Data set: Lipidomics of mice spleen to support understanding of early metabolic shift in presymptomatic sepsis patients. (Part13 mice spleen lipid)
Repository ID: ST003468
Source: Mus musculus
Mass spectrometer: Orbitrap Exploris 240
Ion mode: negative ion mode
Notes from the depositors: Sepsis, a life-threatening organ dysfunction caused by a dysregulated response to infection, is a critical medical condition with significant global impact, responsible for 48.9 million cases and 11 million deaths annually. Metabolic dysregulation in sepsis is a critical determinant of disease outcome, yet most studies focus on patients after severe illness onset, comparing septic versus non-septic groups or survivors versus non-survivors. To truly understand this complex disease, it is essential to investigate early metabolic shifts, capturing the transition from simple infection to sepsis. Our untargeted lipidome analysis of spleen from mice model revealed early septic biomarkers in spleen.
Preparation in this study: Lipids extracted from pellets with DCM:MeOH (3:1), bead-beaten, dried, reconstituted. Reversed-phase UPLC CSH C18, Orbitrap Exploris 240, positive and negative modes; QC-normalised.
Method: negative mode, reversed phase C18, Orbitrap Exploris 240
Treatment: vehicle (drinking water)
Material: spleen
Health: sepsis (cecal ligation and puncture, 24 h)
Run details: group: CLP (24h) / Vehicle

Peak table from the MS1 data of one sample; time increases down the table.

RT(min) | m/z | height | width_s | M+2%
5.19 | 905.111 | 4.1e5 | 6 | 73
5.19 | 914.009 | 2.7e5 | 5 | -
5.19 | 926.042 | 1.8e5 | 7 | -
5.19 | 924.040 | 1.7e5 | 5 | -
5.19 | 663.085 | 1.7e5 | 6 | -
5.20 | 769.502 | 3.9e5 | 6 | -
5.20 | 996.096 | 1.5e5 | 5 | 94
5.20 | 977.170 | 1.5e5 | 5 | 78
5.21 | 221.842 | 3.9e5 | 22 | -
5.24 | 205.840 | 3.3e5 | 69 | -
5.25 | 840.008 | 5.9e5 | 4 | 40
5.25 | 838.011 | 5.2e5 | 5 | -
5.25 | 755.115 | 4.8e5 | 5 | 50
5.25 | 829.116 | 3.9e5 | 4 | -
5.26 | 829.980 | 2.3e5 | 3 | -
5.26 | 774.039 | 2.1e5 | 3 | -
5.26 | 827.982 | 1.8e5 | 3 | -
5.28 | 816.142 | 5.0e5 | 7 | 29
5.28 | 866.008 | 4.0e5 | 5 | -
5.28 | 813.127 | 2.3e5 | 7 | -
5.28 | 824.544 | 1.7e5 | 6 | -
5.30 | 810.132 | 1.1e6 | 7 | -
5.30 | 833.035 | 1.1e6 | 6 | 91
5.30 | 803.123 | 7.6e5 | 6 | -
5.30 | 785.111 | 6.7e5 | 6 | -
5.30 | 653.087 | 6.5e5 | 5 | 47
5.30 | 891.010 | 4.9e5 | 5 | 63
5.30 | 930.013 | 4.7e5 | 5 | -
5.30 | 837.030 | 4.4e5 | 5 | -
5.30 | 744.227 | 4.1e5 | 5 | -
5.30 | 372.901 | 2.7e5 | 58 | -
5.30 | 920.028 | 2.4e5 | 7 | -
5.30 | 938.042 | 2.2e5 | 6 | -
5.30 | 909.089 | 1.9e5 | 6 | -
5.30 | 781.065 | 1.9e5 | 5 | -
5.30 | 201.071 | 1.7e5 | 7 | -
5.30 | 593.122 | 1.7e5 | 7 | -
5.31 | 235.926 | 1.3e6 | 3 | -
5.31 | 876.037 | 9.3e5 | 3 | -
5.31 | 831.112 | 7.6e5 | 7 | -
5.31 | 221.025 | 6.1e5 | 3 | -
5.31 | 901.037 | 4.9e5 | 4 | 64
5.31 | 895.014 | 4.4e5 | 3 | -
5.31 | 744.052 | 4.3e5 | 5 | -
5.31 | 339.200 | 4.3e5 | 4 | -
5.31 | 818.067 | 3.7e5 | 7 | -
5.31 | 828.096 | 2.8e5 | 6 | -
5.31 | 917.022 | 2.8e5 | 7 | 58
5.31 | 227.494 | 1.8e5 | 4 | -
5.31 | 795.518 | 1.8e5 | 3 | -
5.31 | 940.041 | 1.8e5 | 6 | -
5.32 | 203.087 | 8.6e5 | 6 | -
5.32 | 815.141 | 6.8e5 | 6 | -
5.32 | 834.110 | 3.5e5 | 7 | -
5.32 | 905.976 | 2.1e5 | 5 | -
5.32 | 849.113 | 1.8e5 | 4 | -
5.33 | 784.111 | 1.2e6 | 6 | -
5.33 | 812.127 | 4.1e5 | 6 | -
5.33 | 203.074 | 4.0e5 | 6 | -
5.33 | 928.014 | 3.0e5 | 7 | -
5.33 | 916.021 | 2.1e5 | 7 | -
5.33 | 829.155 | 1.5e5 | 5 | -
5.34 | 802.121 | 6.5e5 | 7 | -
5.34 | 745.550 | 4.9e5 | 6 | -
5.34 | 828.152 | 2.0e5 | 6 | -
5.35 | 729.178 | 3.7e5 | 20 | -
5.35 | 839.506 | 2.9e5 | 3 | -
5.35 | 799.141 | 2.6e5 | 28 | -
5.35 | 924.056 | 1.7e5 | 10 | -
5.35 | 808.037 | 1.5e5 | 16 | -
5.38 | 810.036 | 1.5e5 | 14 | -
5.38 | 934.081 | 1.4e5 | 5 | -
5.39 | 898.559 | 1.2e6 | 7 | 18
5.39 | 848.545 | 2.0e5 | 13 | -
5.39 | 800.141 | 2.0e5 | 16 | -
5.39 | 926.056 | 1.7e5 | 7 | -
5.40 | 949.161 | 2.0e5 | 5 | 70
5.41 | 872.052 | 2.1e5 | 7 | -
5.41 | 820.070 | 2.1e5 | 11 | -
5.41 | 939.161 | 2.0e5 | 5 | 74
5.41 | 1038.078 | 1.9e5 | 7 | 78
5.41 | 818.032 | 1.7e5 | 5 | -
5.43 | 1007.148 | 1.1e6 | 7 | 94
5.43 | 803.105 | 1.1e6 | 5 | 71
5.43 | 929.132 | 7.1e5 | 6 | 103
5.43 | 956.151 | 7.0e5 | 6 | 89
5.43 | 842.127 | 6.2e5 | 5 | 51
5.43 | 1028.049 | 5.7e5 | 7 | 95
5.43 | 785.180 | 4.7e5 | 6 | 54
5.43 | 1018.020 | 3.1e5 | 7 | -
5.43 | 874.050 | 2.4e5 | 6 | -
5.43 | 1438.301 | 2.4e5 | 5 | -
5.43 | 741.213 | 2.1e5 | 5 | 49
5.43 | 877.148 | 2.0e5 | 5 | -
5.43 | 845.076 | 2.0e5 | 7 | 86
5.43 | 863.158 | 1.7e5 | 5 | 54
5.43 | 827.227 | 1.6e5 | 6 | 50
5.43 | 830.104 | 1.6e5 | 6 | -
5.43 | 857.182 | 1.5e5 | 6 | -
5.44 | 814.040 | 1.1e6 | 6 | 55
5.44 | 812.041 | 9.1e5 | 6 | -
5.44 | 1020.018 | 4.7e5 | 5 | 65
5.44 | 882.079 | 2.0e5 | 3 | -
5.44 | 1419.379 | 1.8e5 | 5 | -
5.45 | 884.052 | 2.0e5 | 11 | -
5.53 | 801.139 | 1.6e5 | 12 | -
5.54 | 925.505 | 4.1e5 | 5 | 13
5.54 | 902.114 | 2.4e5 | 7 | -
5.54 | 939.043 | 1.7e5 | 5 | -
5.54 | 993.490 | 1.5e5 | 6 | -
5.55 | 832.513 | 8.9e5 | 6 | 17
5.55 | 203.087 | 3.3e5 | 6 | -
5.55 | 798.529 | 3.3e5 | 7 | -
5.55 | 893.084 | 2.8e5 | 8 | -
5.55 | 987.476 | 2.5e5 | 5 | -
5.55 | 955.122 | 2.4e5 | 6 | -
5.55 | 731.176 | 2.1e5 | 21 | -
5.56 | 202.079 | 1.2e6 | 6 | -
5.56 | 789.144 | 8.1e5 | 6 | 60
5.56 | 833.035 | 4.1e5 | 5 | 80
5.56 | 894.083 | 3.5e5 | 10 | 58
5.56 | 929.016 | 3.5e5 | 5 | -
5.56 | 930.013 | 3.4e5 | 6 | 38
5.56 | 876.039 | 3.1e5 | 6 | -
5.56 | 901.038 | 3.0e5 | 5 | 50
5.56 | 341.049 | 2.8e5 | 55 | -
5.56 | 903.114 | 2.3e5 | 6 | 51
5.56 | 886.061 | 2.1e5 | 7 | -
5.56 | 1489.281 | 1.9e5 | 4 | 68
5.56 | 671.099 | 1.8e5 | 6 | 58
5.56 | 744.174 | 1.7e5 | 3 | -
5.56 | 917.024 | 1.7e5 | 5 | 62
5.56 | 909.087 | 1.5e5 | 5 | 75
5.56 | 915.020 | 1.4e5 | 5 | -
5.57 | 831.112 | 3.8e5 | 6 | -
5.57 | 815.138 | 3.8e5 | 5 | 52
5.57 | 928.014 | 3.3e5 | 5 | -
5.57 | 891.008 | 2.1e5 | 4 | 78
5.57 | 802.122 | 1.9e5 | 5 | -
5.57 | 938.044 | 1.7e5 | 5 | -
5.57 | 203.074 | 1.6e5 | 5 | -
5.57 | 797.532 | 1.5e5 | 5 | -
5.65 | 884.054 | 1.7e5 | 20 | -
5.66 | 1020.018 | 5.1e5 | 8 | 60
5.66 | 1018.020 | 3.8e5 | 8 | -
5.67 | 1028.049 | 1.1e6 | 6 | 106
5.67 | 755.133 | 1.8e5 | 7 | 47
5.68 | 956.153 | 7.3e5 | 6 | 85
5.68 | 1038.077 | 6.2e5 | 6 | 73
5.68 | 929.132 | 4.8e5 | 8 | -
5.68 | 930.133 | 4.6e5 | 7 | -
5.68 | 932.131 | 3.2e5 | 9 | -
5.69 | 874.560 | 1.3e6 | 14 | 17
5.69 | 1007.148 | 1.2e6 | 7 | -
5.69 | 849.111 | 2.5e5 | 7 | 70
5.69 | 1055.129 | 1.7e5 | 6 | 72
5.69 | 983.050 | 1.6e5 | 5 | 109
5.69 | 899.151 | 1.4e5 | 6 | -
5.70 | 221.842 | 4.6e5 | 39 | -
5.70 | 951.521 | 2.7e5 | 7 | 18
5.71 | 219.845 | 6.4e5 | 46 | -
5.71 | 1013.491 | 1.7e5 | 7 | -
5.72 | 493.242 | 3.2e5 | 40 | -
5.72 | 954.130 | 2.6e5 | 15 | -
5.72 | 257.819 | 1.9e5 | 37 | -
5.73 | 833.518 | 6.0e5 | 7 | 17
5.73 | 256.955 | 5.5e5 | 46 | -
5.73 | 880.030 | 4.0e5 | 6 | -
5.73 | 868.003 | 2.2e5 | 6 | -
5.73 | 255.822 | 1.9e5 | 39 | -
5.74 | 810.507 | 6.7e5 | 7 | 15
5.74 | 779.115 | 4.1e5 | 5 | 89
5.74 | 760.492 | 2.8e5 | 6 | 18
5.74 | 806.137 | 1.9e5 | 4 | 62
5.74 | 502.137 | 1.6e5 | 32 | 70
5.76 | 857.131 | 9.9e5 | 6 | -
5.76 | 789.144 | 9.0e5 | 5 | 55
5.76 | 824.544 | 8.2e5 | 12 | 18
5.76 | 848.040 | 7.2e5 | 6 | 78
5.76 | 210.950 | 6.0e5 | 47 | -
5.76 | 821.533 | 2.8e5 | 5 | -
5.76 | 804.479 | 2.4e5 | 7 | -
5.76 | 858.069 | 2.4e5 | 5 | -
5.76 | 862.102 | 2.0e5 | 7 | 44
5.76 | 801.119 | 2.0e5 | 5 | -
5.76 | 261.892 | 1.8e5 | 31 | -
5.76 | 917.097 | 1.6e5 | 6 | -
5.76 | 918.099 | 1.6e5 | 5 | -
5.76 | 948.025 | 1.5e5 | 5 | 45
5.76 | 866.449 | 1.5e5 | 7 | -
5.77 | 863.163 | 1.0e6 | 5 | 70
5.77 | 840.009 | 7.0e5 | 6 | 43
5.77 | 817.158 | 6.3e5 | 5 | 63
5.77 | 838.011 | 5.9e5 | 7 | -
5.77 | 299.002 | 2.9e5 | 46 | -
5.77 | 919.074 | 2.7e5 | 5 | 62
5.77 | 870.001 | 2.3e5 | 7 | -
5.77 | 853.135 | 2.0e5 | 5 | 108
5.77 | 937.997 | 1.9e5 | 5 | 97
5.77 | 655.067 | 1.9e5 | 5 | 60
5.77 | 728.109 | 1.8e5 | 5 | 35
5.77 | 962.080 | 1.6e5 | 6 | 72
5.78 | 774.529 | 4.9e5 | 9 | 17
5.78 | 954.050 | 4.1e5 | 6 | 35
5.78 | 952.051 | 3.5e5 | 5 | -
5.78 | 979.130 | 3.4e5 | 6 | 85
5.78 | 747.114 | 3.0e5 | 4 | -
5.78 | 727.107 | 2.4e5 | 6 | -
5.78 | 880.152 | 2.2e5 | 5 | 64
5.78 | 217.866 | 1.9e5 | 39 | -
5.78 | 988.030 | 1.5e5 | 6 | 90
5.79 | 944.019 | 2.6e5 | 6 | 59
5.79 | 942.023 | 2.1e5 | 5 | -
5.82 | 952.139 | 2.4e5 | 8 | -
5.83 | 849.111 | 3.6e5 | 6 | -
5.83 | 935.125 | 3.0e5 | 8 | -
5.83 | 1055.130 | 1.8e5 | 6 | 53
5.84 | 1020.018 | 1.2e6 | 6 | 66
5.84 | 1018.020 | 9.7e5 | 6 | -
5.84 | 956.151 | 9.5e5 | 7 | 81
5.84 | 929.132 | 9.0e5 | 7 | 102
5.84 | 1038.078 | 8.4e5 | 7 | 69
5.84 | 850.112 | 3.1e5 | 6 | -
5.84 | 983.050 | 1.9e5 | 7 | -
5.84 | 1066.029 | 1.5e5 | 6 | 92
5.85 | 851.110 | 2.7e5 | 7 | -
5.85 | 985.049 | 2.3e5 | 7 | 51
5.85 | 965.157 | 1.7e5 | 7 | 76
5.87 | 768.016 | 3.4e5 | 6 | -
5.87 | 207.837 | 3.0e5 | 45 | -
5.87 | 733.550 | 3.0e5 | 7 | -
5.87 | 215.868 | 2.3e5 | 68 | -
5.87 | 877.146 | 1.5e5 | 8 | -
5.88 | 770.013 | 4.0e5 | 6 | 51
5.88 | 798.102 | 2.5e5 | 5 | 36
5.89 | 778.044 | 1.3e6 | 6 | 101
5.89 | 788.073 | 8.9e5 | 6 | 79
5.89 | 741.154 | 1.9e5 | 6 | -
5.92 | 859.534 | 7.6e5 | 7 | 16
5.93 | 808.513 | 9.6e5 | 11 | -
5.93 | 939.162 | 5.2e5 | 7 | 81
5.94 | 909.549 | 3.2e5 | 7 | -
5.95 | 758.497 | 7.9e5 | 7 | 15
5.95 | 892.085 | 2.7e5 | 11 | 103
5.96 | 835.032 | 2.3e5 | 5 | -
5.96 | 769.501 | 1.6e5 | 7 | -
5.97 | 831.112 | 5.3e5 | 7 | 89
5.97 | 1487.284 | 3.1e5 | 5 | -
5.97 | 905.976 | 2.8e5 | 6 | 66
5.97 | 903.116 | 2.2e5 | 8 | -
5.97 | 914.013 | 2.2e5 | 6 | 107
5.97 | 901.037 | 1.8e5 | 5 | 66
5.97 | 919.022 | 1.6e5 | 7 | -
5.97 | 828.154 | 1.5e5 | 5 | -
5.97 | 824.067 | 1.4e5 | 7 | -
5.99 | 888.061 | 1.0e6 | 7 | 59
5.99 | 893.008 | 3.6e5 | 5 | 58
5.99 | 891.011 | 3.1e5 | 5 | -
5.99 | 866.008 | 2.9e5 | 5 | -
5.99 | 671.099 | 2.9e5 | 6 | 46
5.99 | 928.016 | 2.9e5 | 5 | 101
5.99 | 815.140 | 2.8e5 | 7 | -
5.99 | 905.112 | 2.7e5 | 7 | 61
5.99 | 876.039 | 2.5e5 | 7 | -
5.99 | 902.113 | 2.0e5 | 7 | -
5.99 | 909.089 | 1.9e5 | 7 | 62
6.00 | 800.544 | 1.1e6 | 14 | -
6.00 | 802.122 | 4.2e5 | 7 | -
6.00 | 833.034 | 2.5e5 | 5 | -
6.00 | 816.140 | 2.3e5 | 6 | -
6.00 | 903.979 | 1.8e5 | 6 | -
6.00 | 873.563 | 1.5e5 | 6 | -
6.03 | 956.123 | 2.2e5 | 16 | -
6.04 | 1090.015 | 1.6e5 | 4 | -
6.04 | 229.920 | 1.5e5 | 6 | -
6.06 | 1069.096 | 1.5e5 | 6 | -
6.07 | 864.070 | 1.3e6 | 3 | 86
6.07 | 817.152 | 5.4e5 | 4 | 52
6.07 | 874.101 | 5.0e5 | 4 | 50
6.07 | 846.011 | 4.2e5 | 3 | 51
6.07 | 844.013 | 3.3e5 | 3 | -
6.07 | 880.121 | 1.8e5 | 4 | -
6.07 | 900.574 | 1.6e5 | 6 | -
6.07 | 888.151 | 1.5e5 | 3 | -
6.07 | 906.023 | 1.4e5 | 3 | -
6.08 | 918.546 | 4.8e5 | 7 | -
6.08 | 916.052 | 1.9e5 | 3 | -
6.09 | 723.145 | 5.5e5 | 5 | -
6.09 | 828.562 | 3.8e5 | 5 | -
6.09 | 980.516 | 2.8e5 | 5 | -
6.09 | 993.050 | 2.0e5 | 4 | -
6.09 | 297.153 | 1.9e5 | 5 | -
6.11 | 952.175 | 9.8e5 | 11 | -
6.11 | 773.203 | 3.0e5 | 5 | -
6.11 | 840.531 | 2.1e5 | 4 | -
6.11 | 1048.507 | 2.1e5 | 4 | -
6.12 | 684.172 | 4.9e5 | 5 | -
6.12 | 963.067 | 3.8e5 | 3 | -
6.12 | 774.203 | 3.4e5 | 3 | -
6.12 | 1028.111 | 2.8e5 | 3 | -
6.12 | 461.116 | 2.1e5 | 4 | -
6.12 | 802.550 | 2.0e5 | 12 | -
6.13 | 992.192 | 3.6e5 | 8 | -
6.13 | 921.179 | 3.2e5 | 10 | -
6.14 | 639.127 | 3.9e5 | 5 | -
6.14 | 225.032 | 3.9e5 | 7 | -
6.14 | 390.095 | 2.1e5 | 5 | -
6.14 | 227.494 | 2.1e5 | 8 | -
6.15 | 997.161 | 5.3e5 | 10 | 62
6.15 | 989.208 | 5.0e5 | 6 | -
6.15 | 907.209 | 4.4e5 | 7 | -
6.15 | 1026.113 | 3.1e5 | 8 | -
6.15 | 656.160 | 2.1e5 | 7 | -
6.16 | 931.133 | 6.2e5 | 8 | -
6.16 | 1018.085 | 5.1e5 | 12 | -
6.16 | 972.098 | 4.6e5 | 14 | -
6.16 | 975.098 | 4.5e5 | 6 | -
6.16 | 1003.091 | 4.0e5 | 6 | -
6.16 | 243.053 | 3.9e5 | 6 | -
6.16 | 784.513 | 3.0e5 | 10 | -
6.17 | 945.203 | 9.3e5 | 8 | -
6.17 | 298.047 | 8.4e5 | 6 | -
6.17 | 203.074 | 7.6e5 | 8 | -
6.17 | 902.215 | 6.3e5 | 6 | -
6.17 | 921.104 | 5.1e5 | 8 | 91
6.17 | 226.025 | 4.6e5 | 3 | -
6.17 | 912.194 | 4.3e5 | 6 | -
6.17 | 736.493 | 3.1e5 | 7 | -
6.17 | 960.134 | 2.8e5 | 4 | -
6.17 | 219.307 | 2.6e5 | 6 | -
6.17 | 219.557 | 2.4e5 | 4 | -
6.18 | 803.104 | 9.0e5 | 6 | -
6.18 | 804.105 | 8.2e5 | 7 | 40
6.18 | 953.122 | 7.2e5 | 13 | 98
6.18 | 389.094 | 7.2e5 | 6 | -
6.18 | 299.044 | 5.9e5 | 5 | -
6.18 | 879.102 | 5.5e5 | 3 | -
6.18 | 913.191 | 5.4e5 | 7 | -
6.18 | 201.071 | 4.5e5 | 8 | -
6.18 | 745.503 | 4.3e5 | 5 | -
6.18 | 911.195 | 4.2e5 | 8 | -
6.18 | 317.072 | 3.0e5 | 5 | -
6.18 | 964.109 | 2.3e5 | 5 | -
6.18 | 948.130 | 1.8e5 | 4 | -
6.19 | 995.047 | 4.5e5 | 14 | -
6.19 | 655.158 | 4.0e5 | 7 | -
6.19 | 1017.086 | 3.5e5 | 12 | -
6.19 | 961.133 | 2.9e5 | 6 | -
6.19 | 930.130 | 2.3e5 | 5 | -
6.20 | 978.133 | 1.2e6 | 11 | 24
6.20 | 991.193 | 3.4e5 | 11 | -
6.21 | 929.133 | 2.2e5 | 3 | -
6.21 | 934.132 | 2.2e5 | 3 | -
6.21 | 502.859 | 2.2e5 | 6 | -
6.22 | 1027.116 | 2.1e5 | 3 | -
6.22 | 321.904 | 1.6e5 | 3 | -
6.23 | 980.080 | 3.3e5 | 6 | -
6.23 | 954.076 | 1.8e5 | 3 | -
6.24 | 961.071 | 1.3e6 | 13 | -
6.24 | 823.549 | 6.1e5 | 5 | -
6.24 | 1016.085 | 4.9e5 | 13 | -
6.24 | 996.045 | 4.9e5 | 11 | 43
6.24 | 992.048 | 4.3e5 | 17 | -
6.24 | 863.162 | 2.1e5 | 5 | -
6.24 | 1002.090 | 1.8e5 | 3 | -
6.26 | 994.047 | 6.5e5 | 15 | -
6.26 | 981.077 | 3.6e5 | 15 | -
6.26 | 339.200 | 2.1e5 | 18 | -
6.26 | 804.196 | 1.4e5 | 5 | -
6.27 | 769.148 | 3.2e5 | 3 | -
6.27 | 805.195 | 1.6e5 | 3 | -
6.29 | 855.054 | 2.4e5 | 6 | -
6.30 | 755.175 | 8.2e5 | 7 | -
6.30 | 816.070 | 3.6e5 | 7 | -
6.30 | 689.168 | 3.0e5 | 4 | -
6.30 | 769.190 | 2.3e5 | 6 | 78
6.30 | 834.116 | 2.1e5 | 7 | -
6.30 | 859.057 | 2.0e5 | 6 | -
6.30 | 753.541 | 2.0e5 | 7 | -
6.30 | 832.118 | 2.0e5 | 8 | -
6.30 | 871.044 | 1.9e5 | 6 | -
6.31 | 1368.352 | 1.1e6 | 6 | 65
6.31 | 1367.351 | 6.6e5 | 6 | -
6.31 | 773.068 | 6.6e5 | 6 | 69
6.31 | 831.044 | 4.0e5 | 7 | 74
6.31 | 742.155 | 3.8e5 | 8 | -
6.31 | 640.128 | 3.7e5 | 6 | -
6.31 | 850.122 | 3.2e5 | 6 | -
6.31 | 815.031 | 3.1e5 | 6 | -
6.31 | 857.058 | 2.7e5 | 7 | -
6.31 | 773.204 | 2.6e5 | 5 | -
6.31 | 766.095 | 2.3e5 | 7 | -
6.31 | 1421.265 | 2.2e5 | 4 | -
6.31 | 754.178 | 2.1e5 | 6 | -
6.31 | 842.146 | 1.9e5 | 5 | -
6.32 | 871.533 | 7.5e5 | 6 | -
6.32 | 868.048 | 3.8e5 | 7 | 76
6.32 | 813.193 | 2.6e5 | 6 | -
6.32 | 843.150 | 2.6e5 | 6 | -
6.32 | 854.054 | 1.9e5 | 6 | -
